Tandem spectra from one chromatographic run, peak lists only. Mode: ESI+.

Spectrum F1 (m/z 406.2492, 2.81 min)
[89.056, 923]; [124.076, 138]; [133.084, 999]; [155.096, 375]; [177.109, 494]; [208.078, 104]; [221.139, 141]; [243.152, 130]; [285.173, 110]; [355.848, 161]

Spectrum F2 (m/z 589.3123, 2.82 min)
[95.044, 34]; [133.085, 75]; [307.145, 39]; [337.103, 36]; [578.342, 32]; [578.807, 32]; [586.305, 147]; [586.798, 119]; [587.299, 89]; [589.313, 999]

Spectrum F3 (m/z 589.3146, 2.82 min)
[89.056, 67]; [133.084, 46]; [224.161, 22]; [239.145, 23]; [351.162, 26]; [579.310, 25]; [586.305, 221]; [586.804, 169]; [587.302, 42]; [589.312, 999]

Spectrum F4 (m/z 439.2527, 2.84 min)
[89.054, 999]; [133.083, 718]; [144.074, 935]; [166.092, 461]; [177.112, 379]; [188.103, 953]; [210.112, 189]; [221.135, 211]; [232.133, 174]; [437.248, 229]

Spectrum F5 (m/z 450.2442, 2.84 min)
[89.058, 23]; [133.085, 41]; [177.109, 26]; [188.101, 29]; [378.067, 20]; [439.262, 21]; [447.223, 28]; [447.428, 18]; [448.236, 50]; [450.243, 999]

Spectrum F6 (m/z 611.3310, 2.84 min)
[89.056, 47]; [345.180, 89]; [346.182, 46]; [470.264, 137]; [486.255, 95]; [600.857, 47]; [608.312, 187]; [608.813, 165]; [609.334, 129]; [611.331, 999]

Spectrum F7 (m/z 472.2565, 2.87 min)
[89.054, 28]; [133.086, 28]; [177.108, 52]; [345.179, 28]; [347.164, 28]; [461.264, 51]; [469.249, 53]; [469.766, 51]; [470.249, 51]; [472.258, 999]

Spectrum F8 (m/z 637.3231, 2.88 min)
[133.085, 23]; [343.165, 87]; [344.174, 266]; [345.174, 93]; [469.257, 74]; [470.266, 48]; [512.238, 48]; [633.837, 38]; [634.344, 43]; [637.323, 999]

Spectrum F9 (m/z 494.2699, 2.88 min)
[133.083, 20]; [188.104, 21]; [209.087, 18]; [254.142, 34]; [461.761, 18]; [477.231, 23]; [479.570, 18]; [491.261, 81]; [491.761, 89]; [494.270, 999]

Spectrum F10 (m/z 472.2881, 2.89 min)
[89.056, 581]; [102.070, 104]; [124.075, 130]; [133.082, 999]; [146.095, 163]; [155.094, 255]; [177.109, 638]; [221.134, 300]; [265.162, 128]; [470.259, 168]

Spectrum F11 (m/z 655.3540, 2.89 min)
[89.053, 125]; [133.083, 380]; [337.104, 313]; [338.107, 282]; [371.228, 79]; [644.862, 96]; [652.343, 304]; [652.843, 180]; [653.339, 169]; [655.355, 999]

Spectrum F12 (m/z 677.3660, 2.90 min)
[133.085, 46]; [337.103, 94]; [338.102, 36]; [365.135, 230]; [666.374, 79]; [666.874, 88]; [674.359, 152]; [674.858, 180]; [675.363, 66]; [677.365, 999]

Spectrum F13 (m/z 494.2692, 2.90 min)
[89.056, 69]; [133.083, 214]; [155.097, 153]; [177.112, 155]; [199.124, 118]; [221.137, 68]; [479.247, 54]; [491.259, 98]; [491.756, 106]; [494.271, 999]

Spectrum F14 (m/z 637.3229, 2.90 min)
[325.202, 134]; [326.202, 87]; [337.101, 124]; [343.166, 95]; [344.171, 258]; [345.180, 228]; [469.257, 200]; [470.265, 86]; [633.848, 87]; [637.327, 999]

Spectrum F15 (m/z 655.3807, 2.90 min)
[89.055, 309]; [133.083, 228]; [177.110, 547]; [195.125, 257]; [337.109, 638]; [338.106, 999]; [438.226, 247]; [531.151, 233]; [652.340, 347]; [652.838, 671]

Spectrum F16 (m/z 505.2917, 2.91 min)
[89.056, 289]; [133.084, 316]; [144.073, 227]; [166.091, 187]; [188.101, 161]; [267.053, 368]; [285.066, 254]; [295.049, 999]; [313.057, 301]; [459.130, 145]

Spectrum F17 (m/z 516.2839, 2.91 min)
[155.098, 46]; [210.117, 59]; [225.123, 31]; [302.993, 55]; [304.001, 32]; [505.798, 52]; [513.273, 102]; [513.783, 82]; [514.290, 43]; [516.282, 999]

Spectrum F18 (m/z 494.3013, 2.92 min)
[133.084, 222]; [177.110, 242]; [249.045, 215]; [267.054, 803]; [285.019, 362]; [285.064, 621]; [301.092, 242]; [303.030, 999]; [305.040, 168]; [459.132, 611]

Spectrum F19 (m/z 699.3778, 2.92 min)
[89.056, 109]; [133.083, 85]; [177.110, 43]; [249.152, 39]; [289.168, 40]; [493.177, 70]; [696.366, 214]; [696.879, 171]; [697.373, 72]; [699.380, 999]

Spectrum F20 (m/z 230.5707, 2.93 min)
[105.030, 999]; [106.034, 142]; [149.058, 184]; [160.989, 220]; [163.026, 158]; [178.999, 208]; [197.011, 298]; [207.054, 229]; [215.020, 242]; [225.065, 161]

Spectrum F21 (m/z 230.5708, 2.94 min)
[105.029, 999]; [149.056, 182]; [160.991, 230]; [163.029, 139]; [179.002, 367]; [181.038, 122]; [197.009, 314]; [207.057, 227]; [215.021, 256]; [225.062, 112]

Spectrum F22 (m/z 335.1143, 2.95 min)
[105.033, 37]; [160.992, 26]; [230.069, 999]; [231.074, 53]; [232.066, 23]; [249.043, 61]; [267.054, 109]; [285.064, 60]; [295.046, 35]; [313.055, 53]

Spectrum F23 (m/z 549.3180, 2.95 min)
[133.082, 45]; [144.073, 66]; [166.088, 43]; [177.112, 36]; [233.077, 141]; [337.103, 999]; [338.108, 208]; [339.111, 29]; [547.293, 54]; [547.642, 39]

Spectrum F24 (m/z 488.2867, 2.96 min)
[178.095, 170]; [184.106, 58]; [196.107, 759]; [197.111, 111]; [207.106, 48]; [233.080, 164]; [277.102, 61]; [367.215, 61]; [473.910, 52]; [488.287, 999]

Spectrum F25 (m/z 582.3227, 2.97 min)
[124.078, 23]; [133.082, 33]; [218.098, 24]; [221.138, 26]; [267.144, 24]; [544.689, 20]; [579.308, 114]; [579.812, 23]; [580.345, 32]; [582.322, 999]

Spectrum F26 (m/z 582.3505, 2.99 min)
[89.054, 607]; [102.064, 175]; [133.084, 999]; [134.087, 161]; [155.096, 288]; [177.109, 520]; [199.125, 321]; [221.136, 449]; [268.085, 268]; [579.837, 167]

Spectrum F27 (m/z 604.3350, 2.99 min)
[89.056, 67]; [155.099, 37]; [177.108, 34]; [188.101, 36]; [199.122, 51]; [593.332, 32]; [593.831, 39]; [601.331, 62]; [601.868, 75]; [604.335, 999]

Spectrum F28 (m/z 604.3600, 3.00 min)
[89.055, 850]; [117.090, 203]; [133.083, 999]; [155.098, 192]; [177.111, 723]; [199.129, 319]; [221.136, 352]; [243.150, 469]; [337.101, 219]; [601.855, 319]

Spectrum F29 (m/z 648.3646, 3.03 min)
[89.057, 176]; [133.084, 220]; [155.094, 75]; [177.110, 157]; [265.162, 66]; [337.105, 999]; [338.106, 108]; [645.889, 62]; [646.374, 70]; [648.359, 610]

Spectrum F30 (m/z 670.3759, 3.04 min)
[133.085, 126]; [157.101, 60]; [177.091, 98]; [265.164, 93]; [495.811, 72]; [571.308, 60]; [667.358, 102]; [667.891, 152]; [668.404, 103]; [670.375, 999]

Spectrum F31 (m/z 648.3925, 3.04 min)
[89.057, 45]; [133.083, 66]; [221.142, 108]; [243.150, 57]; [337.104, 999]; [338.107, 166]; [339.192, 36]; [589.327, 38]; [645.019, 47]; [646.318, 35]

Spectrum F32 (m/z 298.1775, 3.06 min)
[83.081, 255]; [125.109, 92]; [126.088, 999]; [227.136, 92]; [240.104, 131]; [268.164, 106]; [268.188, 95]; [272.145, 182]; [289.186, 112]; [298.177, 437]

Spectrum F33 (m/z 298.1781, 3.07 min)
[111.079, 146]; [126.089, 999]; [127.090, 261]; [149.054, 308]; [175.103, 105]; [210.065, 105]; [247.082, 142]; [285.166, 115]; [288.176, 122]; [298.178, 406]

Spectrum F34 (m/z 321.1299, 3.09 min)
[79.015, 634]; [97.065, 560]; [139.001, 536]; [191.076, 926]; [195.080, 682]; [199.035, 853]; [229.073, 902]; [229.116, 853]; [251.113, 634]; [260.120, 999]

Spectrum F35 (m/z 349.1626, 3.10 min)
[262.133, 59]; [290.762, 47]; [303.087, 59]; [307.033, 75]; [307.133, 67]; [319.070, 57]; [340.252, 61]; [347.135, 61]; [347.186, 59]; [349.163, 999]

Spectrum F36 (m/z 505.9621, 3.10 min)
[80.049, 194]; [89.055, 506]; [102.062, 207]; [124.078, 184]; [133.083, 999]; [155.095, 270]; [177.110, 394]; [503.263, 825]; [503.336, 243]; [504.268, 342]

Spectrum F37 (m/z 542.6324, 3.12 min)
[89.056, 166]; [133.082, 166]; [134.087, 98]; [177.111, 158]; [265.162, 160]; [337.105, 310]; [465.214, 118]; [534.305, 107]; [540.959, 267]; [542.639, 999]

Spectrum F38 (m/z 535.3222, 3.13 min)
[89.056, 779]; [133.084, 999]; [144.078, 194]; [146.095, 212]; [155.096, 220]; [177.110, 708]; [199.122, 671]; [210.110, 244]; [221.141, 330]; [533.312, 194]

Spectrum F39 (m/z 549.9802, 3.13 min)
[89.056, 254]; [133.078, 141]; [144.074, 208]; [177.106, 173]; [232.129, 208]; [233.080, 199]; [303.935, 127]; [337.102, 999]; [338.114, 269]; [547.272, 127]

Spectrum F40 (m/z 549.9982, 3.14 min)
[87.039, 166]; [89.055, 193]; [124.077, 142]; [133.083, 486]; [155.101, 341]; [177.109, 271]; [233.079, 234]; [337.107, 999]; [338.108, 424]; [385.163, 107]

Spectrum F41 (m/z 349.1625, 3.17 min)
[165.094, 28]; [217.092, 28]; [219.094, 36]; [233.074, 33]; [242.121, 29]; [263.078, 32]; [273.185, 34]; [340.164, 35]; [347.268, 31]; [349.162, 999]

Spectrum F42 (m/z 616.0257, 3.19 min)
[144.074, 999]; [159.073, 524]; [177.111, 771]; [188.101, 801]; [254.142, 514]; [285.952, 593]; [292.064, 396]; [337.106, 396]; [539.997, 722]; [570.308, 386]

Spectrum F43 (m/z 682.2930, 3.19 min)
[168.099, 141]; [177.090, 129]; [208.130, 548]; [293.182, 129]; [333.214, 999]; [334.215, 129]; [337.110, 148]; [365.137, 604]; [366.142, 226]; [405.223, 195]

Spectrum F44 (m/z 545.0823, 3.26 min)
[89.056, 238]; [166.086, 100]; [177.111, 126]; [199.129, 168]; [225.109, 95]; [233.086, 175]; [290.138, 90]; [337.106, 999]; [338.096, 163]; [527.295, 109]

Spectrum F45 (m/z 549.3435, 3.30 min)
[233.076, 49]; [299.177, 250]; [300.183, 482]; [301.188, 69]; [337.106, 149]; [338.108, 48]; [424.260, 47]; [425.269, 219]; [547.303, 65]; [549.343, 999]

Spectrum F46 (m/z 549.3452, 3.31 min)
[299.175, 200]; [300.181, 400]; [301.183, 42]; [331.059, 31]; [337.103, 104]; [338.109, 55]; [424.269, 69]; [425.264, 150]; [426.271, 89]; [549.345, 999]

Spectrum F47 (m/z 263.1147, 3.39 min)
[87.039, 26]; [149.131, 28]; [167.082, 44]; [192.889, 34]; [193.148, 51]; [214.211, 42]; [218.106, 48]; [234.085, 25]; [260.823, 25]; [261.109, 999]

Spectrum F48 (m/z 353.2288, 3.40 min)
[224.102, 50]; [230.115, 44]; [242.121, 66]; [268.217, 54]; [284.058, 50]; [313.063, 63]; [331.071, 105]; [351.181, 53]; [351.214, 142]; [353.230, 999]

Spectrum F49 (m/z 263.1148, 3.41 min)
[261.109, 999]; [263.114, 232]

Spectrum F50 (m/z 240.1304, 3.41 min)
[105.030, 278]; [117.087, 148]; [163.073, 999]; [164.076, 102]

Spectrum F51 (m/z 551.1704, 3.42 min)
[277.073, 270]; [295.084, 429]; [313.052, 281]; [313.098, 262]; [331.062, 999]; [333.058, 529]; [515.194, 634]; [516.192, 169]; [549.306, 155]; [551.170, 308]

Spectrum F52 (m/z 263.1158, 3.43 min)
[125.095, 24]; [145.020, 25]; [163.073, 24]; [208.097, 23]; [261.109, 999]; [261.185, 24]; [263.115, 388]

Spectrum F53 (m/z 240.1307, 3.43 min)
[105.030, 253]; [117.089, 119]; [163.073, 999]; [164.077, 96]

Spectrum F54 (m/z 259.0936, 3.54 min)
[159.114, 50]; [186.117, 76]; [205.125, 55]; [211.092, 61]; [259.097, 999]

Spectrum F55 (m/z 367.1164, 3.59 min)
[167.102, 36]; [175.147, 30]; [180.103, 28]; [243.104, 79]; [265.089, 35]; [270.155, 29]; [308.856, 38]; [335.018, 31]; [365.134, 490]; [367.113, 999]

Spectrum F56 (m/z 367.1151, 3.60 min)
[121.060, 32]; [134.981, 32]; [153.009, 39]; [163.110, 34]; [180.986, 64]; [257.014, 34]; [307.982, 35]; [365.136, 962]; [365.268, 43]; [367.115, 999]

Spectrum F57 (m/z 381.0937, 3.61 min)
[81.065, 45]; [151.145, 36]; [153.091, 41]; [209.083, 44]; [233.079, 192]; [234.079, 86]; [240.159, 36]; [310.670, 38]; [363.222, 51]; [381.094, 999]

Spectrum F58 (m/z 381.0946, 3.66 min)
[115.958, 70]; [121.015, 82]; [133.103, 68]; [205.121, 63]; [273.132, 93]; [291.112, 75]; [347.002, 93]; [363.294, 82]; [379.211, 70]; [381.093, 999]

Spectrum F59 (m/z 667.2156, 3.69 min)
[81.027, 25]; [333.208, 27]; [337.105, 472]; [338.108, 104]; [353.100, 999]; [354.103, 234]; [607.048, 28]; [609.251, 42]; [618.283, 30]; [642.020, 30]

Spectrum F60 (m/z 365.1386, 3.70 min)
[116.971, 38]; [123.056, 48]; [174.124, 43]; [199.014, 42]; [217.123, 50]; [243.143, 56]; [287.183, 46]; [304.244, 43]; [363.204, 77]; [365.134, 999]

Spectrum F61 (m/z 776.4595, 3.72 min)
[180.098, 620]; [299.168, 100]; [305.191, 330]; [306.193, 147]; [359.207, 103]; [484.282, 999]; [485.285, 603]; [486.303, 105]; [628.474, 142]; [691.272, 107]

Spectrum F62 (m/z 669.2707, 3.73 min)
[337.105, 850]; [338.109, 98]; [353.100, 550]; [354.104, 138]; [489.209, 56]; [490.213, 50]; [549.225, 86]; [609.254, 164]; [610.252, 53]; [669.271, 999]

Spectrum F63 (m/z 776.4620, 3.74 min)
[149.057, 108]; [180.100, 908]; [181.103, 132]; [305.182, 285]; [306.188, 95]; [359.197, 231]; [484.280, 999]; [485.279, 421]; [486.281, 170]; [574.197, 84]

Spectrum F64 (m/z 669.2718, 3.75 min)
[337.044, 40]; [337.103, 256]; [353.097, 419]; [354.100, 63]; [489.221, 40]; [549.227, 111]; [550.220, 44]; [609.255, 187]; [610.246, 142]; [669.271, 999]

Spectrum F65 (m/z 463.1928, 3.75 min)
[161.137, 32]; [213.040, 24]; [256.132, 26]; [308.260, 24]; [347.108, 27]; [443.238, 29]; [445.357, 49]; [461.208, 52]; [461.327, 35]; [463.192, 999]

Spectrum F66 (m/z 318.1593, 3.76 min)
[84.959, 48]; [113.130, 50]; [126.087, 45]; [132.083, 48]; [150.060, 101]; [180.100, 999]; [186.049, 50]; [206.048, 145]; [224.065, 51]; [240.052, 64]

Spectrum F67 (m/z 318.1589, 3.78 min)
[147.114, 97]; [148.119, 87]; [150.059, 369]; [180.101, 999]; [191.048, 127]; [203.121, 101]; [224.058, 94]; [273.159, 111]; [274.039, 158]; [298.205, 94]

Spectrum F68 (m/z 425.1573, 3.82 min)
[173.062, 54]; [180.988, 74]; [187.161, 105]; [287.098, 54]; [335.048, 58]; [365.152, 60]; [376.658, 72]; [382.285, 58]; [393.186, 70]; [425.157, 999]

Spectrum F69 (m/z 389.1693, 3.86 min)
[120.965, 88]; [147.105, 103]; [163.070, 105]; [234.987, 85]; [308.935, 88]; [336.103, 108]; [369.248, 108]; [379.998, 91]; [381.190, 94]; [389.175, 999]

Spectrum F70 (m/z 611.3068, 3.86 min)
[149.095, 87]; [207.142, 85]; [247.132, 69]; [272.184, 67]; [301.101, 76]; [308.230, 78]; [365.149, 234]; [504.740, 69]; [520.263, 69]; [611.301, 999]

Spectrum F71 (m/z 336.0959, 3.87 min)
[99.980, 236]; [150.065, 236]; [210.840, 275]; [214.058, 338]; [245.032, 260]; [264.159, 260]; [316.171, 260]; [327.127, 283]; [334.174, 291]; [336.092, 999]

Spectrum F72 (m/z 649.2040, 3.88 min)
[126.098, 42]; [180.100, 76]; [197.084, 42]; [335.086, 303]; [336.096, 58]; [337.104, 999]; [338.105, 179]; [339.118, 66]; [365.131, 54]; [442.114, 43]

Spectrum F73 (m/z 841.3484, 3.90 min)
[372.425, 44]; [584.252, 39]; [601.266, 85]; [676.341, 37]; [775.445, 40]; [781.325, 210]; [782.332, 42]; [783.326, 77]; [799.014, 46]; [841.345, 999]

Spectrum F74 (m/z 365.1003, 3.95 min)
[133.093, 131]; [249.265, 123]; [255.077, 143]; [281.028, 176]; [329.023, 127]; [342.151, 135]; [342.693, 127]; [354.680, 119]; [363.220, 151]; [365.101, 999]

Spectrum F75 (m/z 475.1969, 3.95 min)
[117.088, 285]; [149.020, 254]; [149.059, 999]; [163.074, 495]; [164.021, 184]; [193.085, 508]; [288.100, 171]; [341.092, 171]; [361.128, 206]; [415.183, 500]

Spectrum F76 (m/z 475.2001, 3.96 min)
[89.061, 165]; [149.057, 462]; [163.071, 437]; [173.127, 233]; [193.085, 354]; [416.197, 143]; [419.149, 125]; [473.272, 197]; [473.345, 208]; [475.203, 999]

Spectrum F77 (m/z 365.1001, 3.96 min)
[121.081, 87]; [179.103, 84]; [223.133, 94]; [231.032, 81]; [241.137, 153]; [250.135, 91]; [259.006, 91]; [271.048, 131]; [326.187, 84]; [365.104, 999]

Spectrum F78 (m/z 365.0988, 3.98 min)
[99.037, 31]; [170.105, 42]; [177.164, 26]; [186.069, 46]; [223.128, 44]; [241.141, 44]; [245.076, 31]; [333.072, 35]; [337.204, 28]; [365.099, 999]

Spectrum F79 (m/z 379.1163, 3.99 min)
[115.965, 124]; [135.998, 62]; [151.092, 62]; [208.133, 64]; [221.142, 64]; [287.003, 67]; [289.150, 75]; [360.291, 62]; [377.017, 62]; [379.116, 999]

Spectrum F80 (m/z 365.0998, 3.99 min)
[152.992, 57]; [162.976, 69]; [180.988, 157]; [255.064, 58]; [255.091, 57]; [295.101, 57]; [343.191, 57]; [357.164, 55]; [363.178, 53]; [365.099, 999]

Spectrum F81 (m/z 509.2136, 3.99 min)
[154.160, 81]; [178.116, 60]; [194.094, 60]; [247.232, 67]; [263.951, 60]; [279.117, 60]; [307.259, 65]; [386.470, 81]; [507.342, 79]; [509.218, 999]

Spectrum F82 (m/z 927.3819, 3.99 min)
[145.099, 22]; [384.223, 27]; [399.092, 20]; [509.219, 49]; [756.317, 22]; [807.336, 27]; [867.359, 108]; [868.366, 41]; [869.359, 39]; [927.388, 999]

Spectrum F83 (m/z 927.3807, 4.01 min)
[365.211, 26]; [425.233, 25]; [473.225, 25]; [515.224, 23]; [691.738, 25]; [807.345, 62]; [867.365, 134]; [868.371, 36]; [869.373, 35]; [927.385, 999]

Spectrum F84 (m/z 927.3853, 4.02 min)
[163.109, 27]; [305.187, 33]; [425.228, 37]; [627.270, 40]; [711.214, 30]; [807.325, 54]; [808.344, 28]; [867.361, 212]; [868.369, 91]; [927.383, 999]

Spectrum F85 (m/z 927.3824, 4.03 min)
[469.206, 20]; [651.896, 18]; [807.320, 35]; [808.339, 28]; [867.362, 120]; [868.369, 72]; [869.371, 34]; [908.467, 18]; [925.366, 20]; [927.383, 999]

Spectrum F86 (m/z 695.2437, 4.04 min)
[337.103, 337]; [338.110, 73]; [381.131, 999]; [381.178, 43]; [382.098, 35]; [382.134, 339]; [383.142, 115]; [480.979, 33]; [693.372, 50]; [693.416, 35]

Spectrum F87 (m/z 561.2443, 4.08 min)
[171.124, 68]; [333.173, 65]; [441.201, 95]; [441.227, 103]; [501.224, 326]; [501.449, 72]; [502.240, 79]; [558.392, 77]; [559.321, 121]; [561.243, 999]

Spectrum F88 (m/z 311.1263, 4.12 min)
[141.117, 72]; [142.936, 190]; [147.119, 83]; [181.104, 83]; [194.200, 72]; [249.222, 127]; [277.210, 156]; [291.228, 67]; [293.208, 103]; [311.125, 999]

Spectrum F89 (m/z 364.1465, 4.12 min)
[93.067, 442]; [113.960, 868]; [136.916, 802]; [149.058, 442]; [190.952, 508]; [215.077, 393]; [273.096, 491]; [321.203, 491]; [341.129, 999]; [359.138, 868]

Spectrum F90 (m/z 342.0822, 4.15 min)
[105.030, 911]; [149.057, 999]; [150.060, 71]; [212.983, 63]; [239.000, 150]; [265.013, 257]; [283.025, 776]; [284.029, 117]; [340.115, 63]; [342.082, 195]

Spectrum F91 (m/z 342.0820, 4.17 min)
[105.030, 828]; [149.058, 999]; [150.060, 107]; [238.999, 148]; [265.016, 270]; [281.030, 73]; [283.026, 813]; [284.029, 142]; [285.026, 62]; [342.082, 155]

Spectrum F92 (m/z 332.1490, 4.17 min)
[105.030, 60]; [149.057, 999]; [150.061, 86]

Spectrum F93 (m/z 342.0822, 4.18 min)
[105.030, 959]; [106.032, 99]; [149.057, 999]; [150.061, 93]; [238.997, 246]; [265.015, 286]; [283.026, 787]; [284.029, 107]; [340.111, 88]; [342.079, 153]

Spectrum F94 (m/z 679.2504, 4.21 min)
[317.053, 57]; [337.105, 999]; [338.117, 156]; [339.119, 64]; [363.117, 198]; [365.135, 813]; [366.137, 245]; [657.028, 60]; [668.787, 65]; [677.442, 360]

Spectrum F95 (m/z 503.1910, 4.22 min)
[105.028, 67]; [149.057, 999]; [150.059, 124]; [163.072, 34]; [193.085, 215]; [194.086, 25]; [293.102, 133]; [337.127, 94]; [361.275, 20]; [457.219, 25]

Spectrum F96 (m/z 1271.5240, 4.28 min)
[760.900, 29]; [981.042, 28]; [1032.481, 39]; [1091.454, 38]; [1201.120, 42]; [1211.515, 44]; [1212.535, 36]; [1213.516, 39]; [1214.557, 28]; [1271.531, 999]

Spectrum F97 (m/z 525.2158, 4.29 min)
[88.036, 316]; [178.113, 128]; [237.196, 128]; [261.111, 350]; [305.101, 320]; [337.274, 999]; [338.279, 376]; [403.170, 184]; [409.131, 406]; [410.129, 132]

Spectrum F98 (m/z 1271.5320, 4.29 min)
[459.182, 32]; [605.359, 32]; [742.015, 33]; [1005.014, 35]; [1091.469, 34]; [1151.500, 51]; [1152.476, 31]; [1211.515, 58]; [1236.841, 39]; [1271.531, 999]

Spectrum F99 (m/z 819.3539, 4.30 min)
[337.107, 107]; [533.271, 69]; [579.266, 82]; [646.373, 95]; [699.309, 107]; [759.334, 166]; [760.329, 67]; [776.239, 67]; [815.504, 99]; [819.356, 999]

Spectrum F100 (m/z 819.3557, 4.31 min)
[285.115, 48]; [555.259, 45]; [617.285, 46]; [624.049, 58]; [644.253, 49]; [699.307, 60]; [759.339, 103]; [760.332, 51]; [815.827, 45]; [819.355, 999]

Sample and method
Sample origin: Homo sapiens
Mass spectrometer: maXis
Clinical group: healthy
Material: feces
Title: DrugMetabolism
Keywords: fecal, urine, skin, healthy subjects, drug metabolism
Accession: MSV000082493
